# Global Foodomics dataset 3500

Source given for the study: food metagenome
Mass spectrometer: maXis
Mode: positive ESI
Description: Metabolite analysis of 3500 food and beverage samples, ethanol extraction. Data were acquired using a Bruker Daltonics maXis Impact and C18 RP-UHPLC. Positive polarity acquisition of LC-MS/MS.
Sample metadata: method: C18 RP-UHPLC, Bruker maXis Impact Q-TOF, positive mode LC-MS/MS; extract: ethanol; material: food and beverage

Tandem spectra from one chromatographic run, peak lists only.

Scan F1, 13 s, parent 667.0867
80.949(16)
82.946(6)
138.907(12)
140.903(9)
185.042(5)
196.868(25)
198.862(36)
200.861(10)
203.056(15)
254.825(44)
256.821(57)
258.817(21)
312.784(8)
314.782(7)
316.780(12)
365.107(62)
366.114(12)
372.737(9)
374.733(6)
437.167(5)
622.030(100)
623.028(16)

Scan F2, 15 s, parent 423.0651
185.043(21)
203.054(52)
204.059(3)
365.106(100)
366.109(15)
367.107(2)

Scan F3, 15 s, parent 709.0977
88.077(17)
365.107(11)
366.110(2)
540.007(3)
622.029(100)
623.031(13)
624.036(2)

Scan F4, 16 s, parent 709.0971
88.077(19)
365.108(11)
540.009(4)
622.029(100)
623.032(16)
624.035(2)

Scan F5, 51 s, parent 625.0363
393.972(2)
455.988(2)
475.995(2)
477.989(4)
540.006(12)
558.017(4)
622.029(100)
623.031(19)

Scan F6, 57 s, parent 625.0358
393.972(3)
455.989(2)
475.994(2)
477.990(5)
540.006(12)
558.017(3)
622.029(100)
623.031(20)

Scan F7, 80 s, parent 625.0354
393.972(3)
455.989(3)
475.994(3)
477.990(5)
540.007(13)
558.017(4)
622.029(100)
623.032(20)

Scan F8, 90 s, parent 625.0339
393.971(2)
455.988(2)
475.995(3)
477.990(5)
540.006(12)
558.018(3)
622.029(100)
623.032(21)

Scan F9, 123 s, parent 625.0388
393.972(3)
455.989(2)
475.995(2)
477.990(4)
540.007(12)
558.017(4)
622.029(100)
623.032(20)

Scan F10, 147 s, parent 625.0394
393.971(3)
455.988(3)
475.995(3)
477.990(4)
540.007(13)
558.017(4)
622.029(100)
623.032(19)

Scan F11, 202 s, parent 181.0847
72.938(7)
97.971(9)
105.072(5)
107.088(6)
108.006(9)
113.965(6)
123.011(7)
123.081(14)
124.085(6)
135.014(56)
136.023(100)
137.025(23)
138.015(7)
150.004(9)
157.016(5)
163.033(32)
164.040(70)
165.046(7)
179.065(91)

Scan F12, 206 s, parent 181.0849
95.087(6)
97.969(10)
108.002(7)
109.013(8)
123.011(5)
123.081(14)
128.937(5)
135.016(35)
136.023(100)
137.026(9)
138.018(8)
150.003(10)
163.032(11)
164.040(53)
166.037(6)
177.050(8)
179.065(59)

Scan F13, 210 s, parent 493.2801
98.097(6)
119.051(12)
120.057(11)
155.118(26)
214.192(6)
229.205(23)
251.071(19)
252.076(5)
253.092(5)
265.086(79)
266.089(8)
267.131(5)
268.130(4)
269.080(3)
322.145(7)
393.219(4)
419.202(6)
450.244(5)
464.251(17)
465.262(4)
476.255(6)
493.279(100)

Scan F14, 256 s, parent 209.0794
105.071(3)
109.012(9)
123.011(3)
136.024(2)
148.023(5)
149.030(2)
165.979(10)
166.987(100)
167.989(9)
168.982(8)
181.002(3)

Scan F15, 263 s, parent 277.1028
97.067(10)
112.022(5)
139.008(6)
167.993(6)
183.060(100)
184.062(6)
185.052(6)
195.140(4)
201.046(15)
217.272(6)
219.055(5)
221.114(6)
240.926(5)
277.105(10)

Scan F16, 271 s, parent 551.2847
119.050(4)
123.044(4)
137.058(4)
139.007(3)
147.046(57)
148.049(4)
155.120(6)
172.146(7)
198.122(3)
204.103(31)
205.109(3)
271.121(3)
277.106(3)
300.170(11)
301.160(6)
318.183(100)
319.186(20)
320.188(3)
387.238(10)
388.240(4)
405.253(13)
464.220(12)

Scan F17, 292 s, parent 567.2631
119.048(4)
137.059(2)
147.045(48)
148.048(5)
171.094(2)
179.069(2)
188.123(7)
201.105(5)
204.103(33)
205.106(6)
316.151(6)
317.135(5)
318.139(2)
334.160(100)
335.162(20)
336.158(6)
387.242(2)
422.234(2)
480.192(3)
481.194(2)

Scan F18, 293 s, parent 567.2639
123.044(3)
137.056(3)
147.045(59)
148.049(4)
153.055(2)
163.075(3)
188.124(8)
195.105(3)
201.108(5)
204.103(47)
205.107(5)
209.081(4)
295.119(4)
316.151(8)
317.132(8)
323.150(4)
334.160(100)
335.162(18)
336.164(4)
379.169(3)
421.224(5)
480.190(2)

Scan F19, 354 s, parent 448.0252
84.962(4)
109.065(8)
114.040(12)
125.059(5)
130.033(29)
139.005(4)
142.032(22)
153.091(5)
167.123(6)
194.978(5)
205.092(21)
206.100(5)
227.086(100)
228.089(9)
249.067(14)
250.076(4)
253.078(5)
282.048(59)
283.052(10)
284.052(5)
307.121(5)
448.028(22)

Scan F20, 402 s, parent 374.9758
93.069(2)
136.023(54)
137.024(7)
138.019(5)
148.023(22)
150.004(2)
164.019(5)
166.984(2)
167.995(14)
175.009(2)
179.995(100)
180.998(8)
181.991(6)
191.993(2)
207.989(63)
208.992(7)
209.988(8)
223.968(4)
356.966(11)
357.968(5)

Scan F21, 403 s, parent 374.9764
109.065(4)
113.060(5)
124.023(3)
136.023(51)
137.027(5)
139.005(5)
139.076(3)
148.023(9)
157.019(3)
164.018(7)
167.995(21)
169.002(3)
179.995(100)
180.998(9)
181.994(8)
207.989(64)
208.991(4)
209.986(5)
223.964(3)
356.965(13)
357.975(4)
358.962(3)

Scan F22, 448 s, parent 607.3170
123.043(4)
137.060(3)
173.076(100)
174.078(10)
175.071(3)
195.103(2)
197.078(3)
209.081(3)
235.132(3)
295.116(2)
605.428(18)

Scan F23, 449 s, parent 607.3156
123.044(6)
137.059(5)
173.076(100)
174.077(8)
175.071(5)
181.084(4)
193.083(2)
197.078(3)
207.100(3)
209.081(2)
255.117(3)
263.127(2)
271.118(3)
283.118(3)
293.137(3)
307.151(6)
311.153(2)
323.144(3)
337.161(3)
357.163(2)
547.275(2)
605.427(32)

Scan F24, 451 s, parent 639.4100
123.043(8)
137.058(6)
181.085(5)
193.089(3)
195.101(3)
197.082(3)
209.080(7)
239.087(3)
251.091(3)
267.122(3)
271.115(4)
277.144(3)
279.122(3)
283.117(3)
293.178(3)
323.146(6)
335.188(3)
339.142(3)
351.183(3)
353.191(3)
367.175(2)
639.407(100)

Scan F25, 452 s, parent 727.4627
123.044(3)
157.018(1)
177.092(1)
193.082(1)
195.100(1)
197.078(4)
209.079(2)
211.099(1)
223.096(1)
237.112(1)
251.128(1)
253.104(1)
267.120(2)
295.152(1)
311.151(1)
325.157(1)
329.173(1)
369.189(1)
383.178(1)
385.177(2)
407.202(1)
727.461(100)

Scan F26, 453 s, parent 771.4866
97.066(2)
123.043(4)
123.082(2)
137.058(4)
155.106(2)
181.084(3)
184.074(3)
191.067(2)
195.100(3)
197.079(3)
209.079(3)
237.110(2)
251.087(2)
267.121(3)
271.123(2)
353.159(2)
381.203(3)
397.189(3)
399.194(2)
413.178(2)
455.220(2)
771.486(100)

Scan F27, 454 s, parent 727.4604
123.042(4)
137.059(5)
151.076(3)
179.103(2)
195.099(3)
197.083(3)
209.080(5)
223.097(3)
237.114(3)
251.097(4)
251.125(2)
265.107(3)
267.121(3)
293.141(3)
295.109(2)
311.146(3)
345.156(3)
367.176(3)
383.170(2)
403.202(2)
425.215(3)
727.461(100)

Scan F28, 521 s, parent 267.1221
91.057(33)
109.067(37)
109.102(32)
121.102(46)
123.083(76)
131.086(30)
135.116(42)
145.102(27)
159.117(30)
167.995(100)
168.990(34)
179.107(44)
186.219(31)
193.086(29)
193.123(30)
209.077(42)
267.119(58)

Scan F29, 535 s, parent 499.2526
123.044(48)
123.081(13)
137.058(21)
166.985(16)
167.069(14)
177.092(13)
179.069(16)
181.084(25)
193.083(27)
195.102(15)
197.080(16)
209.079(18)
235.131(16)
237.110(28)
251.127(14)
267.124(16)
271.116(15)
272.973(26)
298.983(18)
330.950(100)
331.954(58)
332.948(46)

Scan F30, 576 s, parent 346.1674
81.070(6)
83.088(3)
95.086(9)
109.102(19)
123.118(18)
124.121(2)
137.134(8)
166.987(7)
167.995(100)
168.997(6)
169.992(8)
179.995(2)
208.026(17)
234.042(7)
346.167(19)

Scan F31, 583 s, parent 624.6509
312.328(64)
313.331(14)
393.972(3)
455.988(2)
475.995(2)
477.992(4)
540.008(12)
558.019(4)
622.030(100)
623.033(18)

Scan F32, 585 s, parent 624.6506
312.328(8)
393.972(3)
455.989(2)
475.994(2)
477.990(5)
540.007(12)
558.017(3)
622.030(100)
623.032(19)

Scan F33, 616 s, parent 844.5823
123.044(4)
137.058(4)
179.105(2)
181.085(2)
193.088(2)
197.080(4)
209.081(3)
211.094(2)
223.094(2)
237.111(3)
251.125(2)
267.123(2)
271.114(2)
281.138(2)
283.114(2)
311.147(3)
341.156(2)
367.173(2)
425.215(2)
441.212(2)
443.223(2)
844.583(100)

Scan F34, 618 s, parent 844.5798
123.043(8)
137.059(4)
181.085(4)
184.075(3)
193.084(3)
197.080(4)
209.080(4)
223.095(4)
235.131(3)
237.111(2)
253.103(4)
255.124(3)
267.121(4)
283.116(3)
291.162(3)
329.159(3)
385.185(3)
399.200(3)
403.190(2)
415.193(3)
455.222(4)
844.582(100)

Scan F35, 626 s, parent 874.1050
123.042(7)
123.082(1)
137.059(4)
179.070(3)
181.085(4)
195.102(2)
197.081(3)
209.080(4)
211.099(2)
223.095(3)
237.108(2)
253.107(2)
255.120(2)
267.122(2)
295.154(2)
341.157(2)
425.218(2)
487.211(2)
493.241(2)
621.417(2)
871.466(2)
874.104(100)

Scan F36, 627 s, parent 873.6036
123.044(4)
137.058(2)
181.086(2)
197.077(3)
209.079(3)
211.097(2)
223.095(3)
237.111(3)
251.128(2)
255.120(2)
267.124(2)
283.115(3)
311.146(2)
341.158(2)
441.213(2)
455.226(2)
471.220(2)
497.243(1)
505.334(1)
563.377(1)
737.509(2)
873.602(100)

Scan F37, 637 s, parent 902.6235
117.091(2)
123.043(4)
123.081(1)
137.058(2)
181.084(3)
195.102(1)
197.080(2)
211.096(2)
223.096(2)
237.110(2)
251.128(2)
271.116(2)
285.128(1)
311.151(1)
419.208(1)
455.226(1)
471.226(2)
499.253(1)
679.465(2)
795.548(2)
796.554(1)
902.624(100)

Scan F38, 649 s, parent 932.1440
123.042(3)
123.084(2)
137.058(2)
181.086(1)
197.076(2)
209.079(1)
211.092(2)
221.113(1)
237.113(1)
251.129(1)
297.132(2)
325.164(1)
403.195(1)
457.219(1)
563.380(2)
622.032(4)
679.468(2)
738.509(1)
853.587(2)
929.471(1)
930.635(2)
932.148(100)

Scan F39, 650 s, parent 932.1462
97.065(1)
117.092(1)
123.042(2)
123.081(1)
137.059(1)
157.121(1)
175.134(1)
181.087(2)
195.101(2)
197.079(2)
223.098(1)
237.113(1)
239.088(1)
283.125(1)
471.217(1)
621.423(2)
622.035(3)
737.489(1)
795.531(1)
929.428(1)
930.633(1)
932.146(100)

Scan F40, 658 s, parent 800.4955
107.088(3)
123.043(7)
137.058(4)
167.995(100)
168.997(7)
169.991(10)
193.086(3)
197.081(5)
209.081(3)
237.112(5)
255.120(3)
279.232(6)
337.275(9)
338.277(3)
353.268(5)
385.189(3)
397.187(3)
615.501(3)
782.484(23)
783.486(15)
784.485(6)
800.497(16)

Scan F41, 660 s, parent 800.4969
123.044(4)
137.059(3)
167.995(100)
168.999(8)
169.991(8)
181.085(3)
197.082(2)
207.101(3)
209.079(4)
223.095(2)
237.108(2)
243.214(3)
261.221(3)
279.234(5)
337.276(14)
339.292(4)
353.267(3)
615.499(4)
782.484(23)
783.487(15)
784.484(7)
800.497(14)

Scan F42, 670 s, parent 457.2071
95.087(46)
97.068(60)
99.045(44)
111.082(50)
113.061(73)
123.043(72)
123.081(100)
137.060(49)
139.075(73)
161.135(42)
179.071(51)
179.106(52)
181.086(64)
193.085(41)
197.080(72)
207.103(39)
209.079(80)
211.092(42)
267.122(54)
269.136(51)
399.258(43)
455.224(40)

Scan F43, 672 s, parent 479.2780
91.056(18)
109.103(20)
121.103(13)
123.044(28)
123.084(16)
137.059(19)
137.097(23)
177.087(14)
181.085(14)
193.083(25)
209.079(14)
224.119(28)
225.127(22)
235.130(18)
237.111(22)
254.155(12)
277.142(14)
374.226(14)
477.248(19)
477.280(15)
477.410(13)
479.280(100)

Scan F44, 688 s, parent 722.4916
439.205(15)
440.209(3)
495.267(81)
496.270(26)
497.273(4)
551.330(100)
552.333(40)
553.336(8)
607.391(99)
608.394(42)
609.399(9)
663.453(71)
664.457(31)
665.460(9)
685.438(27)
686.443(6)

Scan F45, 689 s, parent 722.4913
383.142(2)
439.205(18)
440.208(4)
495.267(89)
496.271(28)
497.274(5)
551.330(100)
552.333(35)
553.335(7)
607.392(93)
608.395(38)
609.397(8)
663.454(60)
664.457(29)
665.460(7)
685.436(23)
686.441(5)

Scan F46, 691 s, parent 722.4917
439.205(18)
440.210(5)
495.267(89)
496.271(31)
497.274(4)
551.330(100)
552.333(36)
553.336(7)
607.392(89)
608.395(38)
609.398(8)
663.454(58)
664.458(27)
665.461(6)
685.436(25)
686.439(6)

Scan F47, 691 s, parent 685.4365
123.043(1)
685.436(100)

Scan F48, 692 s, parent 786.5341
122.098(10)
123.042(3)
123.092(4)
124.088(100)
125.061(10)
125.090(8)
184.075(5)
329.161(3)
439.202(6)
495.268(36)
496.273(11)
497.272(2)
551.330(44)
552.332(17)
553.335(4)
607.392(43)
608.396(20)
609.400(5)
663.453(38)
664.457(19)
665.460(5)

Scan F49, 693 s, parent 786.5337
122.097(9)
123.095(4)
124.088(100)
125.061(9)
125.090(11)
184.075(8)
197.079(2)
237.110(2)
439.203(4)
495.267(34)
496.270(11)
551.328(40)
552.333(17)
553.338(3)
607.392(50)
608.395(24)
609.399(6)
663.454(37)
664.460(21)
665.459(6)

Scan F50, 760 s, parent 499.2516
121.064(20)
123.043(100)
137.059(45)
165.054(22)
177.089(22)
179.069(33)
179.105(21)
181.085(53)
193.085(24)
195.100(31)
197.080(34)
209.079(32)
221.118(19)
223.095(26)
235.129(33)
237.113(43)
253.106(26)
255.122(33)
283.119(24)
309.170(23)
369.188(27)
497.278(21)

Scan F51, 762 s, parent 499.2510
121.064(27)
123.043(100)
137.058(33)
165.053(17)
177.091(31)
179.071(30)
179.107(21)
181.085(44)
183.064(20)
193.085(23)
195.102(27)
197.080(38)
209.078(28)
221.116(18)
223.094(34)
237.111(49)
251.128(17)
253.106(25)
255.122(31)
267.120(23)
295.154(37)
311.148(21)

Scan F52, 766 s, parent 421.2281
123.043(72)
137.059(29)
146.982(28)
163.075(23)
177.090(27)
179.072(20)
193.085(48)
195.100(27)
209.080(28)
223.095(23)
235.096(33)
235.130(23)
237.110(40)
249.114(22)
251.128(25)
321.144(67)
363.180(30)
419.207(27)
419.242(28)
419.275(40)
419.313(47)
421.227(100)

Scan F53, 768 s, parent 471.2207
123.043(100)
137.058(54)
165.053(19)
179.069(21)
181.084(56)
183.065(17)
193.086(35)
195.101(19)
197.079(26)
207.099(23)
209.079(82)
221.116(29)
223.098(16)
237.113(17)
239.089(18)
251.126(21)
253.104(14)
255.123(24)
265.107(22)
267.123(15)
281.135(21)
297.131(15)

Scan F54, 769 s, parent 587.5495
123.042(8)
137.059(3)
181.084(3)
193.085(2)
195.100(2)
197.079(6)
209.080(3)
211.094(2)
223.097(2)
237.113(2)
253.103(2)
255.121(3)
265.103(2)
267.120(2)
295.116(2)
295.153(2)
325.162(2)
329.158(7)
339.143(2)
341.155(2)
585.484(3)
587.549(100)

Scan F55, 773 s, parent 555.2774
121.065(20)
123.043(100)
137.059(28)
179.070(38)
181.084(57)
193.084(37)
195.102(37)
197.080(38)
209.080(35)
223.097(22)
237.112(53)
251.127(21)
253.105(28)
267.123(21)
277.139(22)
281.138(21)
293.135(20)
295.116(25)
295.153(47)
311.151(25)
313.162(19)
553.284(25)

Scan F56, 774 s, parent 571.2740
123.043(100)
137.059(52)
179.069(27)
181.084(51)
195.099(28)
197.079(49)
209.079(42)
221.117(23)
223.095(32)
237.111(30)
251.127(29)
253.104(25)
255.123(27)
267.123(32)
271.116(22)
281.137(21)
295.121(19)
295.152(27)
311.147(33)
313.165(30)
329.160(83)
569.288(22)

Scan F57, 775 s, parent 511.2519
121.063(37)
123.043(100)
137.059(22)
179.071(21)
179.105(24)
181.086(34)
191.068(21)
195.100(40)
197.080(30)
207.103(21)
209.079(54)
221.118(25)
223.093(31)
235.131(29)
237.110(48)
251.126(32)
267.121(63)
283.114(24)
295.155(25)
307.152(29)
509.254(50)
511.247(21)

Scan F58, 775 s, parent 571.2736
123.043(100)
137.059(47)
179.069(24)
179.106(27)
181.084(47)
197.079(47)
209.079(60)
217.105(24)
223.095(25)
237.112(55)
251.124(27)
253.108(41)
255.120(40)
267.121(37)
269.137(27)
283.116(30)
295.116(23)
295.151(31)
311.144(43)
327.142(28)
329.158(65)
569.295(26)

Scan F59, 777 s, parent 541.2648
123.043(100)
137.060(41)
181.084(56)
183.063(29)
193.084(34)
195.102(38)
197.080(40)
209.079(50)
221.116(33)
223.095(34)
237.112(67)
251.125(44)
253.141(29)
267.120(36)
279.120(30)
281.142(26)
283.115(35)
295.115(33)
295.151(62)
297.132(26)
309.166(28)
539.285(32)

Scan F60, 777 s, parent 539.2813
123.044(100)
137.058(36)
179.068(35)
179.104(26)
181.084(59)
193.083(34)
195.100(45)
209.079(60)
223.095(46)
235.131(46)
237.111(92)
251.126(45)
267.120(34)
279.156(34)
282.281(43)
293.172(30)
295.115(61)
295.153(53)
307.153(27)
323.148(34)
537.263(54)
539.280(27)

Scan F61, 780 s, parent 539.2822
123.043(100)
137.059(57)
163.073(33)
177.090(32)
181.083(64)
193.084(34)
195.099(53)
197.079(55)
209.078(50)
221.116(37)
223.094(55)
237.111(86)
253.105(29)
255.122(27)
267.121(37)
281.136(28)
282.280(65)
283.117(30)
293.138(40)
295.118(59)
295.153(58)
537.262(49)

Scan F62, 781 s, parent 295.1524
123.044(14)
163.072(6)
165.053(7)
179.069(82)
179.105(7)
180.074(7)
181.084(13)
183.064(5)
193.083(5)
195.101(21)
207.100(10)
221.113(15)
223.095(7)
235.095(41)
235.131(29)
236.134(6)
237.110(100)
238.111(7)
249.111(8)
293.136(20)
293.174(13)
295.152(26)

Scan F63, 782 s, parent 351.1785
123.043(35)
123.083(16)
163.074(18)
179.069(25)
181.084(29)
193.085(37)
209.080(32)
221.116(21)
223.095(24)
233.115(22)
235.096(47)
235.133(19)
237.111(41)
265.139(15)
291.122(30)
291.157(23)
293.138(100)
295.151(17)
349.196(77)
349.234(22)
349.273(14)
351.177(71)

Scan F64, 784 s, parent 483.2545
121.064(37)
123.043(100)
137.059(49)
177.092(23)
179.070(28)
181.085(40)
193.086(31)
195.099(31)
209.081(59)
221.116(32)
223.095(36)
235.132(28)
237.110(76)
249.111(26)
251.128(22)
255.121(24)
267.121(26)
293.138(29)
295.153(46)
481.235(29)
481.275(28)
483.259(31)

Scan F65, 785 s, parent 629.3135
123.042(100)
137.058(48)
181.084(57)
193.086(34)
195.100(27)
197.080(53)
209.079(58)
223.095(38)
237.111(41)
251.124(29)
253.106(29)
255.122(29)
295.152(29)
309.129(32)
311.149(35)
323.147(37)
325.160(31)
327.144(26)
329.157(52)
341.159(31)
355.173(23)
369.190(26)

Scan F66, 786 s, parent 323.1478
121.063(15)
123.043(13)
123.081(16)
137.097(13)
177.088(15)
179.069(14)
191.069(27)
193.086(23)
205.085(14)
207.136(17)
209.080(39)
219.101(13)
235.132(51)
237.112(25)
249.111(13)
265.105(68)
266.110(19)
267.122(24)
277.144(18)
321.134(16)
321.170(44)
323.146(100)
